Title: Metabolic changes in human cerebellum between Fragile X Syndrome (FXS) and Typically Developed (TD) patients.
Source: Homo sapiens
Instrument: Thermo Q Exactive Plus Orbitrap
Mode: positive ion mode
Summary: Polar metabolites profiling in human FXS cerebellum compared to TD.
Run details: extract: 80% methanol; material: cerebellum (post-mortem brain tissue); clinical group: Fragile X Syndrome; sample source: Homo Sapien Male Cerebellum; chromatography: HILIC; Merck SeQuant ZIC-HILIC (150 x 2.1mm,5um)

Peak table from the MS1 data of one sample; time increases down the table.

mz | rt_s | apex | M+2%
120.966 | 575 | 2.3e4 | -
262.950 | 575 | 2.1e4 | -
137.025 | 575 | 2.1e4 | -
283.045 | 575 | 2.1e4 | -
122.086 | 575 | 1.7e4 | -
185.990 | 576 | 9.2e4 | -
166.086 | 576 | 2.5e4 | -
259.920 | 576 | 2.4e4 | -
211.169 | 576 | 2.1e4 | -
107.967 | 576 | 2.0e4 | -
124.044 | 576 | 2.0e4 | -
390.348 | 576 | 1.8e4 | -
247.129 | 578 | 1.3e5 | -
125.082 | 578 | 2.2e4 | -
680.479 | 579 | 2.5e4 | -
183.102 | 579 | 2.3e4 | -
176.092 | 579 | 2.2e4 | -
306.005 | 581 | 6.8e4 | -
221.077 | 581 | 5.7e4 | -
202.144 | 581 | 2.3e4 | -
171.100 | 582 | 3.4e4 | -
124.087 | 582 | 3.2e4 | -
252.144 | 582 | 2.1e4 | -
796.540 | 582 | 1.9e4 | -
219.174 | 582 | 1.9e4 | -
335.074 | 584 | 1.5e5 | -
161.128 | 584 | 6.5e4 | -
104.101 | 584 | 4.5e4 | -
126.092 | 584 | 3.8e4 | -
314.939 | 584 | 3.1e4 | -
208.133 | 584 | 2.7e4 | -
226.180 | 584 | 2.6e4 | -
114.055 | 584 | 2.3e4 | -
156.150 | 584 | 2.2e4 | -
184.170 | 584 | 2.1e4 | -
139.087 | 584 | 2.0e4 | -
253.216 | 584 | 1.9e4 | -
276.983 | 585 | 1.3e5 | -
280.012 | 585 | 9.8e4 | -
290.146 | 585 | 9.7e4 | -
262.151 | 585 | 7.8e4 | -
298.965 | 585 | 6.2e4 | -
219.027 | 585 | 4.3e4 | -
357.055 | 585 | 4.0e4 | -
174.007 | 585 | 2.8e4 | -
445.165 | 585 | 2.5e4 | -
239.106 | 585 | 2.4e4 | -
320.021 | 587 | 1.3e5 | -
280.990 | 587 | 1.1e5 | -
244.067 | 587 | 8.3e4 | -
244.079 | 587 | 6.8e4 | -
318.009 | 587 | 6.2e4 | -
300.976 | 587 | 5.0e4 | -
164.128 | 587 | 4.9e4 | -
245.057 | 587 | 4.9e4 | -
278.978 | 587 | 4.7e4 | -
383.116 | 587 | 4.4e4 | -
193.095 | 587 | 4.4e4 | -
283.019 | 587 | 4.2e4 | -
243.032 | 587 | 4.1e4 | -
684.202 | 587 | 3.4e4 | -
292.957 | 587 | 3.2e4 | -
94.066 | 587 | 3.0e4 | -
168.123 | 587 | 3.0e4 | -
299.999 | 587 | 2.8e4 | -
129.139 | 587 | 2.5e4 | -
156.158 | 587 | 2.4e4 | -
256.175 | 587 | 2.0e4 | -
322.016 | 588 | 5.8e4 | -
262.140 | 588 | 5.3e4 | -
134.081 | 588 | 4.8e4 | -
73.077 | 588 | 2.5e4 | -
284.331 | 588 | 2.3e4 | -
188.107 | 588 | 2.1e4 | -
213.123 | 588 | 1.9e4 | -
334.967 | 589 | 6.7e4 | -
104.142 | 589 | 4.0e4 | -
143.118 | 589 | 3.0e4 | -
206.083 | 589 | 2.5e4 | -
190.050 | 589 | 2.4e4 | -
178.993 | 591 | 3.7e4 | -
420.332 | 591 | 3.4e4 | -
114.105 | 591 | 2.7e4 | -
136.112 | 591 | 2.6e4 | -
164.107 | 591 | 2.6e4 | -
166.123 | 591 | 2.4e4 | -
105.104 | 592 | 1.3e5 | -
124.087 | 592 | 4.8e4 | -
356.949 | 592 | 3.5e4 | -
171.157 | 592 | 3.1e4 | -
307.949 | 592 | 2.9e4 | -
212.082 | 592 | 2.7e4 | -
270.148 | 592 | 2.6e4 | -
256.263 | 592 | 2.4e4 | -
105.074 | 592 | 2.2e4 | -
127.123 | 594 | 8.2e4 | -
243.026 | 594 | 4.2e4 | -
447.068 | 594 | 3.3e4 | -
133.097 | 594 | 3.0e4 | -
306.095 | 594 | 2.6e4 | -
168.102 | 594 | 2.5e4 | -
151.087 | 594 | 2.0e4 | -
260.197 | 595 | 7.5e4 | -
104.113 | 595 | 6.9e4 | -
143.082 | 595 | 3.2e4 | -
181.122 | 595 | 3.0e4 | -
183.149 | 595 | 2.6e4 | -
258.279 | 595 | 2.6e4 | -
124.059 | 595 | 2.2e4 | -
709.516 | 595 | 2.1e4 | -
237.955 | 597 | 8.9e4 | -
191.066 | 597 | 3.3e4 | -
325.220 | 597 | 3.0e4 | -
368.425 | 597 | 2.2e4 | -
145.170 | 597 | 2.1e4 | -
304.162 | 598 | 1.4e5 | -
140.107 | 598 | 2.7e4 | -
149.060 | 598 | 2.7e4 | -
230.248 | 598 | 2.6e4 | -
167.154 | 598 | 2.4e4 | -
140.126 | 598 | 2.2e4 | -
239.128 | 598 | 1.8e4 | -
143.002 | 598 | 1.8e4 | -
258.939 | 600 | 7.0e4 | -
74.095 | 600 | 6.1e4 | -
770.006 | 600 | 3.0e4 | -
758.220 | 600 | 2.9e4 | -
171.141 | 600 | 2.9e4 | -
234.939 | 600 | 2.4e4 | -
235.913 | 600 | 2.2e4 | -
199.170 | 600 | 2.1e4 | -
218.874 | 600 | 2.1e4 | -
157.984 | 600 | 1.9e4 | -
276.155 | 601 | 1.0e5 | -
238.953 | 601 | 8.8e4 | -
164.930 | 601 | 7.7e4 | -
261.155 | 601 | 6.1e4 | -
184.889 | 601 | 2.5e4 | -
258.170 | 601 | 2.2e4 | -
159.157 | 601 | 2.1e4 | -
370.233 | 601 | 2.1e4 | -
226.180 | 601 | 1.8e4 | -
203.007 | 603 | 4.8e4 | -
134.118 | 603 | 3.3e4 | -
187.097 | 603 | 1.8e4 | -
131.082 | 603 | 1.8e4 | -
265.112 | 604 | 5.6e4 | -
134.081 | 604 | 4.3e4 | -
117.066 | 604 | 3.4e4 | -
132.089 | 604 | 2.7e4 | -
139.087 | 604 | 2.2e4 | -
205.155 | 606 | 4.3e4 | -
216.878 | 606 | 3.9e4 | -
240.988 | 606 | 2.3e4 | -
249.929 | 606 | 1.7e4 | -
262.907 | 607 | 3.6e4 | -
285.181 | 607 | 3.0e4 | -
336.882 | 607 | 2.8e4 | -
278.881 | 607 | 2.2e4 | -
152.107 | 607 | 2.2e4 | -
536.165 | 607 | 2.2e4 | -
158.922 | 608 | 4.6e4 | -
153.091 | 608 | 2.8e4 | -
262.970 | 608 | 2.6e4 | -
166.065 | 608 | 2.5e4 | -
770.084 | 610 | 3.1e4 | -
84.064 | 610 | 2.3e4 | -
234.879 | 610 | 1.9e4 | -
155.047 | 611 | 2.3e4 | -
149.096 | 611 | 2.2e4 | -
155.920 | 611 | 2.0e4 | -
184.170 | 611 | 1.8e4 | -
134.081 | 613 | 4.5e4 | -
180.904 | 613 | 4.0e4 | -
176.092 | 613 | 3.5e4 | -
120.102 | 613 | 2.7e4 | -
230.139 | 613 | 2.0e4 | -
139.075 | 613 | 1.9e4 | -
220.170 | 613 | 1.5e4 | -
173.165 | 614 | 2.2e4 | -
74.103 | 614 | 2.0e4 | -
182.190 | 614 | 1.9e4 | -
142.098 | 614 | 1.8e4 | -
256.263 | 616 | 2.6e4 | -
336.311 | 616 | 2.4e4 | -
308.127 | 616 | 2.4e4 | -
194.154 | 616 | 2.1e4 | -
136.912 | 616 | 2.0e4 | -
124.041 | 617 | 5.0e4 | -
216.123 | 617 | 3.3e4 | -
100.040 | 617 | 2.6e4 | -
122.007 | 617 | 2.4e4 | -
138.091 | 617 | 2.4e4 | -
124.044 | 617 | 1.8e4 | -
283.019 | 619 | 9.4e4 | -
229.236 | 619 | 2.7e4 | -
195.138 | 619 | 2.5e4 | -
147.065 | 619 | 2.3e4 | -
278.064 | 619 | 2.3e4 | -
81.070 | 619 | 2.2e4 | -
